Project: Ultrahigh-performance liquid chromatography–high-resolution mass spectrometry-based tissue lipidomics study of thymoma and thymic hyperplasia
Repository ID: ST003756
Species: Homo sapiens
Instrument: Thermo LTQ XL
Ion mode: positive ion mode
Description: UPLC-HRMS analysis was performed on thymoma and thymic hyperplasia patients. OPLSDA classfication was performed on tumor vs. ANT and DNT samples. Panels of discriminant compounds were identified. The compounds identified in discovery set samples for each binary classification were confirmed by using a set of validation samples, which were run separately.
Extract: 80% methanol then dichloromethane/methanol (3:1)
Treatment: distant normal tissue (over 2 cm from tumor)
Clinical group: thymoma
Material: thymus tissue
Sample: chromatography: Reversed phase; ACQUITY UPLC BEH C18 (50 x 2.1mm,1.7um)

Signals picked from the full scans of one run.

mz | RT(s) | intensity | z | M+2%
615.493 | 676 | 2.2e4 | 1 | 10
738.601 | 676 | 4.2e3 | 1 | -
654.563 | 676 | 3.5e3 | - | -
638.551 | 679 | 4.5e3 | - | -
610.566 | 679 | 3.6e3 | - | -
704.555 | 681 | 5.5e3 | - | -
601.508 | 682 | 4.5e3 | - | -
151.061 | 683 | 4.5e3 | - | -
658.486 | 683 | 4.2e3 | - | -
601.513 | 683 | 3.2e3 | - | -
816.666 | 683 | 3.0e3 | - | -
688.605 | 684 | 7.8e3 | 1 | -
660.574 | 684 | 4.5e3 | 1 | -
113.107 | 685 | 6.7e4 | - | -
641.509 | 685 | 2.1e4 | 1 | 9
689.490 | 685 | 7.0e3 | 1 | -
657.482 | 686 | 9.5e3 | - | -
196.841 | 686 | 5.7e3 | - | -
636.529 | 687 | 5.3e3 | 1 | -
664.558 | 687 | 4.2e3 | - | -
131.117 | 687 | 3.7e3 | - | -
692.615 | 687 | 3.7e3 | - | -
636.606 | 687 | 3.5e3 | - | -
664.623 | 687 | 3.1e3 | - | -
824.649 | 687 | 3.1e3 | - | -
636.580 | 689 | 6.9e3 | 1 | -
664.611 | 689 | 5.3e3 | 1 | -
145.169 | 690 | 7.1e4 | - | -
754.571 | 690 | 1.0e4 | 1 | -
780.586 | 690 | 4.9e3 | 1 | -
823.468 | 691 | 3.6e3 | - | -
636.571 | 694 | 5.5e3 | - | -
664.568 | 694 | 3.8e3 | - | -
132.101 | 695 | 7.0e4 | - | -
638.558 | 695 | 1.4e4 | - | -
159.149 | 695 | 3.6e3 | - | -
946.766 | 699 | 4.4e3 | 1 | -
611.606 | 701 | 1.3e4 | 1 | 10
762.565 | 701 | 4.9e3 | 1 | -
784.580 | 701 | 4.4e3 | - | -
566.549 | 702 | 5.2e4 | 1 | 4
762.546 | 702 | 3.6e3 | - | -
762.664 | 702 | 3.4e3 | - | -
762.534 | 702 | 3.2e3 | - | -
688.584 | 703 | 4.5e3 | 1 | -
763.629 | 703 | 4.3e3 | - | -
762.555 | 703 | 3.9e3 | 1 | -
660.553 | 703 | 3.5e3 | - | -
878.565 | 703 | 3.3e3 | - | -
763.638 | 704 | 3.3e3 | - | -
196.836 | 706 | 6.3e3 | - | -
864.643 | 706 | 5.7e3 | - | -
829.595 | 706 | 5.2e3 | 1 | -
788.562 | 706 | 5.1e3 | - | -
759.670 | 706 | 3.2e3 | - | -
788.545 | 708 | 4.9e3 | 1 | -
759.605 | 708 | 3.7e3 | 1 | -
788.643 | 709 | 1.5e4 | - | -
788.584 | 709 | 1.4e4 | - | -
974.798 | 709 | 7.0e3 | 1 | -
197.156 | 709 | 3.5e3 | - | -
811.631 | 709 | 3.2e3 | - | -
762.641 | 711 | 5.6e3 | - | -
273.493 | 711 | 4.1e3 | - | -
810.595 | 712 | 9.7e3 | 1 | -
598.574 | 712 | 7.6e3 | - | -
904.581 | 712 | 5.5e3 | 1 | -
198.728 | 712 | 4.8e3 | - | -
789.570 | 712 | 4.5e3 | - | -
794.906 | 712 | 3.7e3 | - | -
790.644 | 712 | 3.3e3 | - | -
102.091 | 713 | 3.1e4 | - | -
838.627 | 713 | 7.4e3 | 1 | 18
196.840 | 713 | 6.1e3 | - | -
198.726 | 713 | 4.9e3 | - | -
197.156 | 713 | 3.9e3 | - | -
833.647 | 713 | 3.0e3 | - | -
788.573 | 714 | 1.2e4 | 1 | -
788.667 | 714 | 6.9e3 | 1 | 34
788.708 | 714 | 3.9e3 | - | -
218.060 | 714 | 3.1e3 | - | -
592.563 | 715 | 9.2e3 | - | -
788.553 | 715 | 6.2e3 | 1 | -
788.690 | 715 | 5.7e3 | 1 | -
788.538 | 715 | 4.6e3 | - | -
788.652 | 716 | 1.4e4 | 1 | -
789.589 | 716 | 9.6e3 | - | -
881.628 | 716 | 5.3e3 | - | -
714.600 | 716 | 3.8e3 | 1 | -
811.703 | 716 | 3.4e3 | - | -
115.122 | 717 | 4.7e4 | - | -
789.645 | 717 | 1.1e4 | - | -
814.673 | 717 | 5.5e3 | - | -
196.836 | 717 | 5.4e3 | - | -
770.566 | 717 | 5.4e3 | - | -
811.642 | 717 | 4.8e3 | 1 | -
788.700 | 717 | 4.8e3 | 1 | -
637.621 | 717 | 4.3e3 | 1 | -
788.522 | 717 | 4.1e3 | - | -
788.732 | 717 | 4.0e3 | - | -
788.511 | 717 | 3.7e3 | - | -
786.598 | 718 | 3.6e3 | - | -
811.608 | 718 | 3.4e3 | - | -
113.107 | 719 | 7.0e4 | - | -
788.677 | 719 | 5.8e3 | 1 | -
734.603 | 719 | 4.4e3 | 1 | -
972.784 | 719 | 3.7e3 | - | -
970.715 | 720 | 4.1e3 | - | -
593.567 | 721 | 3.0e3 | - | -
788.687 | 723 | 3.4e3 | - | -
798.632 | 724 | 4.2e3 | - | -
145.169 | 725 | 7.4e4 | - | -
196.840 | 726 | 5.4e3 | - | -
198.729 | 726 | 3.7e3 | - | -
663.572 | 727 | 4.3e3 | - | -
645.597 | 728 | 3.1e3 | - | -
195.122 | 729 | 1.4e4 | - | -
145.169 | 730 | 7.2e4 | - | -
196.837 | 730 | 5.3e3 | - | -
689.652 | 730 | 3.5e3 | - | -
690.600 | 732 | 1.3e4 | 1 | -
662.569 | 732 | 9.8e3 | - | -
644.595 | 732 | 6.1e3 | - | -
113.107 | 734 | 7.4e4 | - | -
594.579 | 735 | 1.3e4 | 1 | -
630.615 | 735 | 6.0e3 | 1 | -
626.569 | 736 | 3.4e3 | 1 | -
840.644 | 738 | 4.2e3 | - | -
102.130 | 738 | 3.0e3 | - | -
132.101 | 740 | 6.4e4 | - | -
184.180 | 740 | 1.1e4 | - | -
115.122 | 741 | 5.2e4 | - | -
141.138 | 741 | 7.4e3 | - | -
110.059 | 743 | 1.4e4 | - | -
654.563 | 745 | 4.8e3 | 1 | -
218.211 | 745 | 3.2e3 | - | -
139.122 | 747 | 2.3e4 | - | -
210.196 | 748 | 3.0e3 | - | -
198.731 | 749 | 3.2e3 | - | -
113.107 | 750 | 7.3e4 | - | -
132.101 | 750 | 6.3e4 | - | -
115.122 | 750 | 5.4e4 | - | -
720.550 | 750 | 8.9e3 | 1 | -
680.579 | 750 | 5.8e3 | - | -
620.596 | 751 | 5.7e4 | 1 | -
273.493 | 753 | 3.2e3 | - | -
356.939 | 754 | 3.4e3 | - | -
622.600 | 755 | 3.0e3 | - | -
610.622 | 757 | 8.2e3 | 1 | -
115.122 | 758 | 5.5e4 | - | -
196.837 | 758 | 5.7e3 | - | -
746.542 | 758 | 3.9e3 | - | -
643.632 | 759 | 5.4e3 | 1 | -
198.725 | 759 | 4.1e3 | - | -
111.055 | 761 | 4.5e3 | - | -
565.563 | 761 | 3.0e3 | 1 | -
132.101 | 762 | 6.7e4 | - | -
772.581 | 762 | 9.8e3 | - | -
862.535 | 762 | 3.9e3 | - | -
950.508 | 762 | 3.7e3 | 1 | -
457.434 | 762 | 3.5e3 | - | -
111.091 | 763 | 4.6e4 | - | -
756.632 | 763 | 3.8e3 | 1 | -
150.112 | 764 | 7.8e3 | - | -
791.623 | 764 | 5.2e3 | 1 | -
654.600 | 764 | 3.1e3 | - | -
768.548 | 765 | 5.7e3 | - | -
796.582 | 765 | 3.6e3 | - | -
599.577 | 765 | 3.6e3 | - | -
746.543 | 765 | 3.0e3 | - | -
746.602 | 765 | 3.0e3 | - | -
115.122 | 770 | 5.3e4 | 1 | -
118.122 | 770 | 3.8e3 | - | -
113.107 | 771 | 7.3e4 | 1 | -
139.049 | 771 | 4.2e3 | - | -
662.569 | 772 | 3.7e3 | - | -
690.600 | 773 | 6.4e3 | - | -
812.612 | 773 | 4.8e3 | - | -
111.091 | 774 | 4.9e4 | - | -
149.128 | 774 | 3.0e3 | - | -
652.584 | 776 | 5.0e3 | 1 | -
331.339 | 777 | 4.2e3 | - | -
198.732 | 777 | 3.0e3 | - | -
196.835 | 778 | 5.7e3 | - | -
159.149 | 778 | 4.1e3 | - | -
384.934 | 779 | 9.3e3 | - | -
196.154 | 780 | 5.8e3 | - | -
773.584 | 780 | 4.9e3 | 1 | -
824.648 | 780 | 3.1e3 | 1 | -
113.107 | 781 | 7.4e4 | - | -
115.122 | 781 | 5.6e4 | - | -
688.584 | 781 | 4.6e3 | 1 | -
186.148 | 781 | 3.7e3 | - | -
114.091 | 782 | 1.3e4 | - | -
680.579 | 784 | 1.0e4 | 1 | -
716.615 | 784 | 8.0e3 | 1 | -
113.070 | 784 | 5.7e3 | - | -
123.091 | 784 | 4.3e3 | - | -
406.915 | 784 | 3.3e3 | - | -
194.117 | 785 | 4.3e3 | - | -
761.650 | 786 | 1.5e4 | 1 | 12
116.143 | 787 | 4.3e4 | - | -
117.138 | 788 | 2.8e4 | - | -
125.107 | 789 | 2.4e4 | - | -
103.122 | 789 | 1.2e4 | - | -
132.101 | 792 | 6.5e4 | - | -
141.113 | 792 | 1.4e4 | - | -
116.106 | 793 | 1.6e4 | - | -
172.133 | 793 | 5.9e3 | - | -
109.075 | 793 | 5.2e3 | - | -
173.201 | 793 | 3.3e3 | - | -
813.681 | 794 | 1.3e4 | 1 | -
111.091 | 795 | 4.9e4 | - | -
130.158 | 795 | 2.2e4 | - | -
832.693 | 795 | 4.0e3 | - | -
122.096 | 796 | 5.8e3 | - | -
733.614 | 796 | 3.9e3 | 1 | -
776.612 | 798 | 3.3e3 | 1 | -
157.133 | 799 | 8.9e3 | - | -
668.652 | 799 | 6.7e3 | - | -
732.610 | 800 | 8.8e3 | - | -
102.129 | 800 | 4.2e3 | - | -
146.173 | 800 | 4.2e3 | - | -
198.727 | 801 | 3.7e3 | - | -
113.107 | 803 | 7.0e4 | - | -
831.691 | 803 | 6.7e3 | - | -
125.985 | 803 | 3.0e3 | - | -
116.143 | 805 | 4.0e4 | - | -
774.653 | 805 | 1.5e4 | 1 | -
104.106 | 806 | 2.1e4 | - | -
786.250 | 806 | 1.2e4 | 1 | 46
460.267 | 806 | 8.7e3 | - | -
706.595 | 807 | 4.8e3 | - | -
773.650 | 808 | 3.8e4 | - | -
100.111 | 809 | 2.2e4 | - | -
143.154 | 809 | 1.4e4 | - | -
196.836 | 810 | 5.1e3 | - | -
294.981 | 812 | 5.3e3 | - | -
802.628 | 813 | 5.1e3 | 1 | -
240.180 | 814 | 6.2e3 | - | -
196.839 | 816 | 5.3e3 | - | -
487.037 | 822 | 3.3e3 | - | -
111.091 | 823 | 4.6e4 | - | -
799.666 | 826 | 4.5e4 | 1 | 10
614.570 | 828 | 6.2e4 | 1 | 5
115.122 | 828 | 5.1e4 | - | -
850.664 | 828 | 6.0e3 | - | -
592.600 | 828 | 3.7e3 | - | -
586.538 | 830 | 2.2e4 | 1 | -
402.392 | 831 | 4.1e3 | - | -
851.667 | 831 | 3.9e3 | - | -
690.601 | 832 | 3.7e4 | 1 | 9
608.595 | 832 | 4.7e3 | 1 | -
818.586 | 832 | 4.5e3 | - | -
591.493 | 832 | 3.0e3 | - | -
662.570 | 834 | 4.6e4 | 1 | 9
774.634 | 834 | 3.3e4 | 1 | 13
762.598 | 834 | 1.8e4 | 1 | -
782.603 | 834 | 1.3e4 | 1 | 11
792.667 | 834 | 7.8e3 | 1 | -
480.306 | 834 | 5.5e3 | - | -
764.636 | 834 | 4.7e3 | - | -
1181.059 | 834 | 4.1e3 | 1 | -
650.641 | 834 | 3.8e3 | - | -
803.659 | 834 | 3.0e3 | - | -
530.345 | 835 | 2.0e4 | - | -
359.370 | 835 | 4.7e3 | - | -
790.555 | 835 | 4.1e3 | - | -
198.730 | 835 | 3.8e3 | - | -
740.616 | 835 | 3.2e3 | 1 | -
726.620 | 835 | 3.2e3 | 1 | -
756.610 | 835 | 3.0e3 | - | -
665.490 | 836 | 9.3e3 | 1 | -
824.648 | 836 | 6.0e3 | 1 | -
617.509 | 837 | 1.8e4 | 1 | -
801.652 | 837 | 3.5e3 | - | -
799.469 | 837 | 3.2e3 | 1 | -
876.680 | 838 | 1.9e4 | 1 | 16
633.482 | 838 | 5.4e3 | 1 | -
819.686 | 838 | 5.1e3 | - | -
730.571 | 838 | 4.4e3 | - | -
603.526 | 839 | 3.7e3 | - | -
691.505 | 841 | 5.5e3 | 1 | -
790.651 | 841 | 4.1e3 | - | -
246.242 | 841 | 3.4e3 | - | -
825.485 | 841 | 3.1e3 | - | -
634.611 | 842 | 3.9e4 | 1 | 7
643.524 | 842 | 1.4e4 | 1 | -
818.683 | 842 | 8.3e3 | - | -
659.498 | 842 | 6.8e3 | 1 | -
531.348 | 842 | 5.3e3 | 1 | -
358.367 | 843 | 2.7e4 | - | -
1134.782 | 843 | 5.9e3 | 1 | -
552.568 | 843 | 4.9e3 | 1 | -
102.129 | 843 | 3.3e3 | - | -
464.371 | 845 | 6.4e3 | - | -
948.782 | 846 | 1.2e4 | 1 | 21
922.767 | 846 | 3.8e3 | - | -
760.582 | 846 | 3.6e3 | 1 | -
826.664 | 847 | 8.1e3 | 1 | -
976.814 | 847 | 7.8e3 | 1 | -
736.540 | 847 | 3.8e3 | - | -
516.423 | 848 | 1.8e4 | - | -
1108.768 | 849 | 1.4e4 | 1 | 22
651.674 | 849 | 5.2e3 | - | -
228.195 | 849 | 4.4e3 | - | -
824.613 | 849 | 4.1e3 | - | -
416.371 | 849 | 4.1e3 | - | -
692.616 | 850 | 2.7e4 | 1 | 11
800.650 | 850 | 6.8e3 | - | -
664.585 | 851 | 3.1e4 | 1 | -
974.798 | 851 | 7.6e3 | - | -
517.426 | 851 | 5.1e3 | - | -
431.382 | 851 | 3.3e3 | - | -
1125.795 | 851 | 3.2e3 | 1 | -
947.770 | 851 | 3.1e3 | - | -
706.572 | 852 | 3.8e3 | - | -
356.351 | 852 | 3.1e3 | - | -
640.574 | 853 | 7.3e3 | - | -
630.616 | 854 | 1.9e4 | 1 | -
852.680 | 854 | 1.8e4 | 1 | 19
675.673 | 854 | 1.0e4 | 1 | -
488.392 | 854 | 5.8e3 | - | -
198.722 | 854 | 3.3e3 | - | -
716.638 | 855 | 3.0e4 | 1 | 10
688.606 | 855 | 1.3e4 | 1 | -
813.617 | 855 | 8.9e3 | 1 | -
951.632 | 855 | 5.7e3 | 1 | -
813.520 | 855 | 5.4e3 | 3 | -
813.537 | 855 | 5.4e3 | 1 | -
198.725 | 855 | 4.6e3 | - | -
128.070 | 855 | 3.0e3 | - | -
825.658 | 856 | 8.4e3 | 2 | -
1017.622 | 856 | 6.9e3 | 1 | -
848.693 | 856 | 3.4e3 | - | -
740.637 | 856 | 3.4e3 | - | -
972.731 | 857 | 4.1e4 | 1 | 17
883.645 | 857 | 4.0e4 | 1 | 15
835.662 | 857 | 2.6e4 | 1 | 11
814.637 | 857 | 9.4e3 | - | -
203.423 | 857 | 7.3e3 | - | -
649.620 | 857 | 5.7e3 | - | -
203.674 | 857 | 3.7e3 | - | -
700.249 | 859 | 9.5e3 | - | -
732.588 | 859 | 6.8e3 | - | -
892.675 | 859 | 6.6e3 | 1 | -
198.728 | 859 | 5.4e3 | - | -
196.919 | 859 | 4.4e3 | - | -
151.061 | 859 | 3.7e3 | - | -
738.621 | 859 | 3.1e3 | - | -
816.644 | 860 | 6.0e4 | 1 | 13
787.526 | 860 | 4.3e3 | - | -
842.659 | 861 | 1.3e4 | 1 | 14
826.673 | 861 | 1.2e4 | 1 | -
787.601 | 861 | 7.2e3 | - | -
828.787 | 861 | 3.0e3 | - | -
594.580 | 862 | 5.5e4 | 1 | -
857.628 | 862 | 3.5e4 | 1 | 13
639.637 | 862 | 1.2e4 | 1 | -
196.919 | 862 | 8.6e3 | - | -
812.651 | 862 | 8.4e3 | 2 | -
675.637 | 862 | 7.6e3 | 1 | -
991.608 | 862 | 7.0e3 | - | -
788.607 | 862 | 6.4e3 | - | -
799.643 | 862 | 4.8e3 | 2 | -
866.658 | 862 | 3.6e3 | - | -
808.663 | 862 | 3.0e3 | - | -
809.647 | 863 | 2.5e4 | 1 | 14
946.715 | 863 | 2.1e4 | 1 | 18
628.598 | 863 | 6.5e3 | 1 | -
198.726 | 863 | 6.0e3 | - | -
788.733 | 863 | 4.2e3 | - | -
197.170 | 863 | 3.7e3 | - | -
494.563 | 864 | 8.2e3 | 1 | -
813.624 | 864 | 3.8e3 | - | -
922.287 | 864 | 3.5e3 | - | -
628.549 | 865 | 1.3e4 | 1 | -
787.743 | 865 | 9.3e3 | 1 | -
787.590 | 865 | 8.1e3 | - | -
925.615 | 865 | 7.1e3 | 1 | -
632.606 | 865 | 7.0e3 | - | -
580.600 | 865 | 5.5e3 | - | -
787.795 | 865 | 5.0e3 | - | -
794.901 | 865 | 4.6e3 | - | -
682.596 | 866 | 5.2e4 | 1 | 6
665.653 | 866 | 3.6e4 | 1 | 7
654.564 | 866 | 2.9e4 | 1 | -
800.657 | 866 | 1.2e4 | 1 | -
196.840 | 866 | 9.7e3 | - | -
650.633 | 867 | 3.5e4 | - | -
273.493 | 867 | 7.0e3 | - | -
658.646 | 867 | 6.1e3 | 1 | -
198.731 | 867 | 4.5e3 | - | -
780.632 | 867 | 3.9e3 | - | -
944.750 | 867 | 3.5e3 | - | -
924.741 | 868 | 6.8e4 | 1 | 14
896.710 | 868 | 3.0e4 | 1 | 20
504.511 | 868 | 6.8e3 | - | -
602.585 | 868 | 5.1e3 | - | -
470.418 | 868 | 5.1e3 | - | -
